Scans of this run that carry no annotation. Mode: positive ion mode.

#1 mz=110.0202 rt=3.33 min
81.0599 17
87.0038 100
96.0136 91
97.0110 18
98.0155 24
99.0146 30
103.9100 22
107.0197 18

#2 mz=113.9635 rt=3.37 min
90.9479 22
108.9668 10
113.9637 100

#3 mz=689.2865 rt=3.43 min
231.1185 11
343.1673 43
344.1726 40
345.1751 10
466.2269 9
469.2643 11
591.3188 34
623.7972 7
686.1786 8
689.2830 100

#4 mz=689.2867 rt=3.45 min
215.0749 19
285.1566 13
343.1655 43
344.1248 12
344.1707 56
469.2592 20
565.2972 18
687.3170 18
687.3610 14
689.2849 100

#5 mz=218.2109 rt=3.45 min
87.0430 9
109.1024 11
130.9996 8
136.9633 14
146.1024 12
158.0379 12
158.9920 10
181.1175 9
198.0996 12
218.2095 100

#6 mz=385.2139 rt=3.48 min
86.0979 15
149.0618 12
220.1340 43
237.1264 12
237.1589 60
239.1012 10
337.0871 14
383.2036 29
383.6885 14
385.2109 100

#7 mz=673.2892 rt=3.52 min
173.0564 11
176.1039 9
343.1656 24
344.1747 43
469.2571 15
532.7314 10
670.3060 24
671.1954 10
671.2987 19
673.2900 100

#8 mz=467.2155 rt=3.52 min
110.0713 45
118.0030 19
156.0774 69
214.1200 29
273.1636 20
401.6871 21
444.0008 21
464.2340 23
465.2383 24
467.2180 100

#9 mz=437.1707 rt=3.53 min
86.0991 22
120.0808 17
245.1582 16
313.2024 15
315.1932 16
318.0504 20
378.0959 63
389.0544 16
420.1406 57
437.1729 100

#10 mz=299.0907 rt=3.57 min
107.0477 100
165.0706 23
205.0486 18
229.0740 17
239.0684 18
253.0885 40
281.0825 28
282.1151 24
297.1647 18
299.0918 84

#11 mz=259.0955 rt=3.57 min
139.0374 100
153.0574 18
191.0296 9
202.9946 9
211.0646 10
212.0899 11
224.0578 11
245.0507 9
250.1578 9
259.0927 98

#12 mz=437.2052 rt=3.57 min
149.0071 10
233.0982 9
357.2496 10
385.2455 11
397.1742 10
414.0893 9
416.2310 9
418.1954 12
434.2380 10
437.2055 100

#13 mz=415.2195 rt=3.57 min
86.0964 23
116.0714 16
177.1299 17
220.1308 17
235.0924 18
356.9530 16
413.1140 34
413.2190 23
413.2520 23
415.2245 100

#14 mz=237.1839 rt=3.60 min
95.0865 16
121.1055 9
139.1127 11
163.9866 9
178.1652 11
190.0859 11
193.0959 12
200.1001 9
219.0287 10
237.1825 100

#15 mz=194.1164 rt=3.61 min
135.0457 43
147.0775 10
148.9748 10
148.9894 15
150.9774 13
153.9759 6
170.9735 7
173.0540 14
185.0221 12
194.1147 100

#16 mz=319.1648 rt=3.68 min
148.0749 73
149.0775 25
166.0872 100
167.0900 33
194.0801 80
291.1743 36
301.1490 100
302.1534 49
317.2119 19
319.1628 67

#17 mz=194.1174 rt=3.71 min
121.0483 7
130.9995 6
135.0458 23
136.0469 9
148.9736 8
151.0527 9
167.0280 6
178.0541 6
183.0706 10
194.1158 100

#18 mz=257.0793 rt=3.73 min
123.0429 19
163.0344 18
191.9742 11
195.0583 9
209.9820 11
214.9948 12
239.1588 11
247.1199 10
255.0621 25
257.0787 100

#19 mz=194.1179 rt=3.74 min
109.0996 8
149.0133 7
149.9587 7
153.0477 10
153.9772 7
165.9860 7
171.0639 9
178.0755 11
183.1237 9
194.1147 100

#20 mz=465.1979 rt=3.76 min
119.0850 9
150.0565 16
156.0773 30
285.1569 12
316.1145 7
344.1767 20
451.2145 7
451.6615 7
463.2467 9
465.1942 100

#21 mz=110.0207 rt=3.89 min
78.0021 18
87.0049 100
90.0082 5
95.0110 15
96.0094 21
97.0108 11
97.0278 12
99.0155 30

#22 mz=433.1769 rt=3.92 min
126.0703 16
183.0523 16
224.1304 15
397.2660 15
401.8593 20
415.1789 17
431.1520 16
431.1835 34
431.2248 18
433.1744 100

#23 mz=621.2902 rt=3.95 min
164.0715 75
311.1365 72
313.1527 56
337.1165 54
339.1343 86
436.2252 100
452.2148 61
603.2845 65
619.3279 50
621.2971 78

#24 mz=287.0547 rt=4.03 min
188.0955 8
192.9062 7
195.0426 8
202.1005 9
246.1808 9
266.0475 8
269.9383 7
273.9727 7
285.1276 9
287.0532 100

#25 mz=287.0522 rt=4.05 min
115.0422 12
133.1035 18
229.1455 10
242.0347 11
245.0951 10
263.0156 10
275.2578 16
277.1330 13
285.0739 13
287.0515 100

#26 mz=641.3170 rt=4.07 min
287.1351 16
345.1473 43
346.1542 45
347.1516 22
348.1624 14
472.2449 35
473.2459 34
512.2034 20
639.3074 31
641.3164 100

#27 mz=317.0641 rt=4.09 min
143.0843 13
148.0548 8
163.0461 8
257.0534 8
269.1844 12
274.0429 21
302.0362 8
315.1607 10
315.1886 15
317.0645 100

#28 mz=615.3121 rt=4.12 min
325.1493 25
365.1435 38
366.1505 50
490.2314 23
492.2589 14
518.2349 21
554.2409 16
612.2936 35
613.2971 100
615.3047 59

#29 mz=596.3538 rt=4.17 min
285.1611 12
343.1665 39
344.1717 88
345.1757 73
468.2480 15
470.2635 44
471.2764 11
593.3308 100
594.3340 32
596.3544 57

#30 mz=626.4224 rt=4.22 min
199.1799 6
216.1341 11
329.0483 7
329.2161 8
514.2864 6
610.4103 6
623.0341 8
623.2761 7
624.3251 14
626.4202 100

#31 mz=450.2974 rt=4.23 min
143.0878 10
201.9108 10
227.1042 12
268.0288 10
387.2445 12
432.2903 11
436.9040 10
440.2049 13
448.2867 15
450.2964 100

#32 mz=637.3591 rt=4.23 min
343.1650 13
387.1901 6
394.2141 8
466.2336 51
467.2376 35
468.2464 15
591.3196 100
592.3247 27
635.3375 6
637.3638 59

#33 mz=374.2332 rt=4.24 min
81.0698 70
120.0869 98
126.9554 59
147.1146 73
173.0587 57
240.0670 87
279.2311 100
294.2158 59
323.1721 67
355.2631 79

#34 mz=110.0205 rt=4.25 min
77.9998 23
87.0046 100
95.0104 28
95.0346 24
96.0118 68
98.0142 22

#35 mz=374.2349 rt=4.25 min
133.1020 6
147.1178 5
175.1518 5
260.1849 7
279.2268 13
280.2365 6
313.2205 6
355.2637 6
372.2073 7
374.2353 100

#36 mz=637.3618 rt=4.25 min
199.1136 18
394.2139 12
439.2183 14
466.2289 77
467.2350 43
468.2437 47
469.2542 14
591.3182 100
592.3210 26
635.2759 21

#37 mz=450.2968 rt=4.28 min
279.1677 20
355.8697 23
361.7084 28
406.3095 20
432.2747 29
433.2933 22
438.7188 31
447.2705 100
448.2726 77
450.2934 88

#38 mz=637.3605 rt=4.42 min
387.1898 89
388.1955 42
465.2257 50
466.2274 100
510.2605 33
513.2769 32
589.2951 59
591.3131 87
635.3472 61
637.3566 41

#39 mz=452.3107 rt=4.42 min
144.1032 8
183.1282 8
201.1556 9
347.2664 14
392.1648 11
405.3107 11
406.3080 21
450.1987 8
450.2951 15
452.3074 100

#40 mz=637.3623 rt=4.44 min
359.1575 37
387.1932 100
465.2261 30
466.2358 91
513.2919 30
589.2991 49
591.3110 41
635.2988 30
635.3423 64
637.3538 40

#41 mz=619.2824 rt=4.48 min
86.0980 17
148.0758 27
157.0995 17
287.1325 27
307.0951 17
575.2877 100
576.2912 17
599.2373 17
611.6382 20
616.9691 20

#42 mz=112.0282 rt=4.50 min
81.9615 11
84.0182 9
93.0231 12
97.0299 13
109.0190 25
112.0301 100

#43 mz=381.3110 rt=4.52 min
89.1050 11
97.0659 9
161.1343 9
163.0945 11
238.1254 9
337.2064 11
340.1470 10
346.2731 22
350.2135 9
381.3135 100

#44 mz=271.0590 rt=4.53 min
130.9961 8
197.0587 15
223.1147 6
232.1194 9
234.1450 5
242.0552 6
243.1040 5
252.1324 6
269.0393 16
271.0568 100

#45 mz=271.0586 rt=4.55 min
127.1242 13
133.0639 11
153.0222 17
154.9417 11
164.0447 11
187.0739 12
187.1088 11
189.2167 12
247.9807 11
271.0576 100

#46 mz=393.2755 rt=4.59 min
87.0969 11
97.0676 13
105.0678 11
340.2255 12
355.2632 16
357.2634 13
373.1996 11
375.2711 13
391.3013 11
393.2702 100

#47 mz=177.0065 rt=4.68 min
98.9668 36
120.0506 27
130.9963 25
135.0085 29
163.0013 62
168.0208 57
171.9486 39
177.0105 100

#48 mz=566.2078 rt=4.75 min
409.2029 14
427.2150 37
428.2180 11
445.2279 58
446.2305 16
463.2306 14
525.1874 27
543.1905 100
544.1971 13
545.1887 11

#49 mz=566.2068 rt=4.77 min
427.2164 39
428.2182 32
445.2231 42
464.2337 22
478.6922 21
525.1802 66
543.1936 100
563.2706 21
564.3421 24
564.3611 35

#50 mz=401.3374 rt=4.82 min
175.0752 10
196.1314 14
349.2850 14
351.9955 9
362.1100 10
366.3108 10
385.3100 10
399.2074 9
399.2696 10
401.3399 100

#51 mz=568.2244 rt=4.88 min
393.2088 23
411.2205 70
412.2249 14
429.2325 27
447.2404 37
448.2419 12
527.1982 72
528.2001 21
545.2095 100
546.2145 18

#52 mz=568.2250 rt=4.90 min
393.2097 21
411.2211 56
412.2256 15
429.2325 31
447.2408 26
509.1884 14
527.1983 64
528.2022 19
545.2082 100
546.2083 15

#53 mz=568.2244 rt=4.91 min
393.2077 24
411.2199 42
412.2226 17
429.2310 30
447.2393 22
509.1884 11
527.1963 75
528.2012 20
545.2098 100
546.2128 18

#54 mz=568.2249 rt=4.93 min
393.2099 21
411.2187 49
412.2299 13
429.2283 29
447.2441 38
465.2513 12
527.1979 69
528.2025 18
545.2100 100
546.2081 19

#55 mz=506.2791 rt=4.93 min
119.0871 10
187.1470 15
355.2636 100
356.2652 28
373.2733 66
374.2769 12
408.3087 19
413.2641 27
485.3286 10
504.3343 15

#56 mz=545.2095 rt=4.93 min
227.1737 25
283.0425 22
297.2116 21
373.2684 24
411.2214 39
429.2946 100
430.3071 33
507.4908 46
543.3390 42
543.3873 24

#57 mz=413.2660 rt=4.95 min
107.0884 19
116.0737 18
131.0009 19
133.1004 27
165.1223 26
213.1310 19
337.1628 17
357.2074 19
411.2439 18
413.2627 100

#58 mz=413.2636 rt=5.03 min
178.0909 20
184.0740 19
268.1841 19
339.2136 21
393.1635 24
395.1839 21
397.3009 29
411.2190 28
411.2417 26
413.2642 100

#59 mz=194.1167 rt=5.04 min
123.1181 9
134.9955 12
135.0478 30
154.1050 12
164.9857 10
167.0244 21
169.9851 8
172.0554 12
180.0462 15
194.1153 100

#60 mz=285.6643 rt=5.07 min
206.1097 30
215.1182 100
224.1250 96
233.1297 79
242.1364 93
251.1396 84
260.1465 90
263.1508 45
272.1554 99
274.1580 26

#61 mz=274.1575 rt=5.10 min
100.9910 19
129.0390 14
163.0969 20
207.1336 19
224.1230 100
233.1292 62
245.1928 16
260.1431 79
262.1284 16
272.1485 49

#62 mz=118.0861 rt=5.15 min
107.0255 10
118.0873 100

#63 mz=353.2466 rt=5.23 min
131.0011 63
157.1015 57
199.1470 93
246.1588 64
253.1159 60
253.1571 96
271.1612 100
295.0880 57
321.6721 70
351.2163 56

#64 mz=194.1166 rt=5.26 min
107.0717 7
131.0011 8
135.0451 25
140.9524 5
153.0730 9
167.0238 5
194.1154 100

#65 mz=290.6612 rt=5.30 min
163.1529 11
200.1179 12
230.0988 17
252.1373 18
259.0822 12
261.1477 11
265.9975 12
273.1335 15
279.1519 100
280.1545 13

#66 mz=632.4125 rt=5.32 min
193.1232 8
209.1575 8
355.2603 18
430.2270 8
447.2410 48
465.2444 9
614.3973 10
629.3409 6
629.4169 7
632.4160 100

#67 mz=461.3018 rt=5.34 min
84.0822 9
159.1175 9
255.1689 10
274.1396 31
337.1763 37
338.1792 9
393.2351 23
405.2486 9
443.2834 11
461.2972 100

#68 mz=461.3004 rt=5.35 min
174.0909 16
246.1510 16
313.2217 15
337.1793 41
338.1773 14
342.1387 14
375.2271 23
393.2418 26
459.3197 16
461.2938 100

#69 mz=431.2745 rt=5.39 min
134.0231 13
137.1104 10
159.1200 19
234.0460 10
331.2310 10
355.1917 11
368.2578 12
391.0790 10
429.2522 17
431.2802 100

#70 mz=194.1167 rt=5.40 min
95.0836 9
116.9320 10
116.9895 9
130.0074 15
164.9926 11
167.0181 12
167.0672 12
174.0633 21
189.0411 15
194.1146 100

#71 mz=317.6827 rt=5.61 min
199.0280 26
234.1057 30
247.1317 23
256.1469 49
265.1478 29
295.1643 41
303.6706 42
306.1732 100
306.6766 63
315.1775 46

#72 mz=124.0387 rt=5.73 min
123.0242 3
123.0541 26
123.0945 4
124.0387 100
124.0866 17
124.1603 4

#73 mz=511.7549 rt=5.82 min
261.0276 5
279.0398 11
335.0242 5
425.0962 6
481.0877 13
491.2425 12
491.7411 6
500.2477 100
500.7479 36
501.2488 11

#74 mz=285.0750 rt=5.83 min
97.1001 10
125.1372 9
143.1120 10
159.1157 10
243.0529 11
252.0448 10
263.1214 20
265.1583 15
280.9239 12
285.0735 100

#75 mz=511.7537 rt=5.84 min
133.1040 9
219.0225 10
261.0282 8
279.0400 11
335.0236 9
481.0909 33
491.2366 16
500.2477 100
500.7485 52
501.2503 13

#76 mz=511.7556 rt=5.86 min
135.1147 17
137.1333 10
465.2493 12
481.0834 26
491.2305 10
493.2267 11
500.2469 100
500.7466 70
501.2470 12
501.7531 11

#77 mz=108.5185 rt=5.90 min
87.0039 96
96.0100 100
97.0598 14
98.0149 40
99.9435 24
106.9021 19

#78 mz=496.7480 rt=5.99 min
177.1596 17
184.0671 18
231.0166 35
296.1594 16
305.0325 21
467.3409 17
476.7243 28
485.2455 77
485.7432 100
486.2451 36

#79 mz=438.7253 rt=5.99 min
95.0858 11
147.1192 9
187.1455 10
189.1631 8
237.0293 9
279.0375 15
335.0291 30
421.3506 21
427.2159 100
427.7207 16

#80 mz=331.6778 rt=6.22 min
125.0953 20
270.1423 22
279.2336 37
308.6652 100
309.1551 43
317.6639 24
320.1695 91
320.6697 52
321.1749 26
329.1767 24

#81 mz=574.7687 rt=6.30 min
127.0380 16
261.0296 9
279.0404 27
425.0988 14
481.0871 50
525.3006 8
554.2465 14
563.2592 100
563.7638 52
564.2688 17

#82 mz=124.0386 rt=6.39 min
123.0542 31
123.0946 11
124.0387 100
124.0882 25

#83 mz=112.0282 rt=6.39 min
88.0030 14
88.0262 12
88.9997 10
93.0204 40
97.0137 13
98.0067 10
98.9836 6
106.0161 20
109.0170 15
112.0282 100

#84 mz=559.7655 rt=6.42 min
127.0374 15
203.1795 14
249.0322 18
424.3762 12
451.0703 16
539.2599 16
548.2544 85
548.7588 100
549.2608 24
550.7536 12

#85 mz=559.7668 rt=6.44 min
175.1453 12
203.0213 10
305.0117 11
311.9160 11
405.0999 10
451.0766 19
539.7447 13
548.2574 100
548.7548 16
549.2654 35

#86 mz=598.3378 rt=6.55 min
159.1167 5
161.1294 4
162.0549 59
190.0502 14
208.0597 100
209.0635 13
355.2623 17
356.2682 5
478.6587 4
562.3259 6

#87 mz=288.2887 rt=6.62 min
95.0865 6
97.1029 11
135.1140 7
226.2509 8
235.0556 9
240.2680 14
252.2685 11
270.2770 49
271.2810 16
288.2875 100

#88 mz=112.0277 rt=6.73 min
93.0185 58
97.0105 100
98.0111 25
99.0121 42
100.0150 36
109.0190 30
112.0271 50

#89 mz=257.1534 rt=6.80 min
178.0951 17
216.1291 15
225.1328 98
233.1300 32
234.1367 100
237.1418 28
243.1404 29
245.1395 19
246.1469 63
255.1525 17

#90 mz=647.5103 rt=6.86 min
123.1179 16
137.1339 11
279.2312 90
280.2346 11
297.2414 67
298.2499 11
315.2503 100
316.2585 12
333.2618 70
647.5018 12

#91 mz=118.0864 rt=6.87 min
113.9632 5
118.0860 100

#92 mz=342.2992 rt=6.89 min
105.0518 13
135.1177 17
156.0777 15
240.2262 12
280.2604 15
286.1729 12
298.1705 12
298.2752 39
322.6845 13
342.3032 100

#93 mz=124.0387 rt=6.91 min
123.0553 30
123.9514 3
124.0393 100
124.0902 14

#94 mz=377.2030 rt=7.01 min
95.0903 47
98.9752 64
137.1313 31
190.9902 39
201.1646 33
232.9968 100
243.2106 30
247.1637 25
251.0041 69
274.0170 30

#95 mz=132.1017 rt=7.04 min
86.0971 100
108.9143 7
111.0191 13

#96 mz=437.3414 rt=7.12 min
173.0265 8
189.1610 6
203.1806 5
216.0627 5
268.2622 15
299.2574 100
300.2629 8
379.2265 7
422.2690 13
437.3392 21

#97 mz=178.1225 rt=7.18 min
97.0985 10
112.9945 7
119.0501 12
130.9993 16
142.9956 9
153.9449 9
155.0279 7
155.9702 7
167.0112 7
178.1205 100

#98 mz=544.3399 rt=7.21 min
124.9963 14
165.1321 10
184.0733 95
185.0756 13
507.5000 19
510.0040 11
541.8511 10
542.2279 9
542.3884 11
544.3449 100

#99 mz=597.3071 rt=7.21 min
155.0107 6
177.1634 4
261.0352 4
263.2359 4
337.2716 100
338.2761 11
561.2854 3
579.2938 16
580.2949 5
595.3979 4

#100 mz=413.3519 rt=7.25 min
83.0834 7
86.0963 36
119.0866 12
131.0014 7
149.0937 7
207.1660 9
237.2308 9
352.2790 8
384.1983 7
413.3517 100

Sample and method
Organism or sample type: Mus musculus
MS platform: maXis
Preparation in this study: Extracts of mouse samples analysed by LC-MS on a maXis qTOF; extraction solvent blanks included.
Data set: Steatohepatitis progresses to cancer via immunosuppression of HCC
